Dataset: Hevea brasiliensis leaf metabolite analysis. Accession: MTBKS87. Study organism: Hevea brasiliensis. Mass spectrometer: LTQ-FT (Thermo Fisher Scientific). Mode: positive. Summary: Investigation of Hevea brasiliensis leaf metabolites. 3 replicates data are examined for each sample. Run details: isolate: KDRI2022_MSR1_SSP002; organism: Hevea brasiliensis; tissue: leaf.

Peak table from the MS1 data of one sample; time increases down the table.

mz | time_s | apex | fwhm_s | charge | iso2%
305.142 | 2716 | 3.7e3 | 15 | - | -
379.039 | 2719 | 1.2e4 | 31 | - | -
305.136 | 2719 | 3.3e3 | 52 | - | -
610.275 | 2721 | 8.3e3 | 101 | - | -
677.373 | 2721 | 5.6e3 | 9 | - | -
532.329 | 2721 | 4.7e3 | 13 | - | -
681.407 | 2725 | 1.5e4 | 12 | 1 | -
698.420 | 2725 | 1.3e4 | 12 | 1 | -
698.401 | 2725 | 1.2e4 | 14 | 1 | -
703.355 | 2725 | 1.1e4 | 12 | 1 | -
703.376 | 2725 | 8.9e3 | 12 | - | -
663.395 | 2725 | 6.9e3 | 9 | - | -
381.036 | 2725 | 5.8e3 | 33 | - | -
541.282 | 2725 | 5.6e3 | 30 | - | -
349.208 | 2725 | 4.0e3 | 9 | - | -
405.208 | 2725 | 3.5e3 | 14 | - | -
681.395 | 2725 | 3.4e3 | 12 | - | -
357.300 | 2728 | 2.8e3 | 14 | - | -
469.354 | 2733 | 5.5e3 | 37 | - | -
304.634 | 2733 | 4.4e3 | 32 | - | -
821.893 | 2733 | 3.4e3 | 38 | - | -
405.196 | 2733 | 3.4e3 | 42 | - | -
305.142 | 2733 | 3.1e3 | 42 | - | -
377.043 | 2735 | 1.1e4 | 18 | - | -
377.032 | 2735 | 2.8e3 | 77 | - | -
811.905 | 2739 | 4.6e3 | 30 | - | -
304.641 | 2742 | 5.2e3 | 20 | - | -
381.036 | 2744 | 3.9e3 | 16 | - | -
309.004 | 2746 | 4.8e3 | 25 | - | -
311.001 | 2753 | 4.7e3 | 23 | - | -
236.184 | 2758 | 1.0e4 | 16 | - | -
379.039 | 2760 | 9.4e3 | 12 | - | -
311.001 | 2760 | 4.9e3 | 10 | - | -
304.641 | 2760 | 4.9e3 | 24 | 2 | -
469.354 | 2760 | 4.7e3 | 17 | - | -
304.634 | 2760 | 4.2e3 | 23 | - | -
309.004 | 2760 | 4.0e3 | 14 | - | -
405.208 | 2760 | 3.6e3 | 23 | - | -
380.032 | 2762 | 2.0e4 | 19 | 1 | -
698.433 | 2762 | 4.3e3 | 12 | - | -
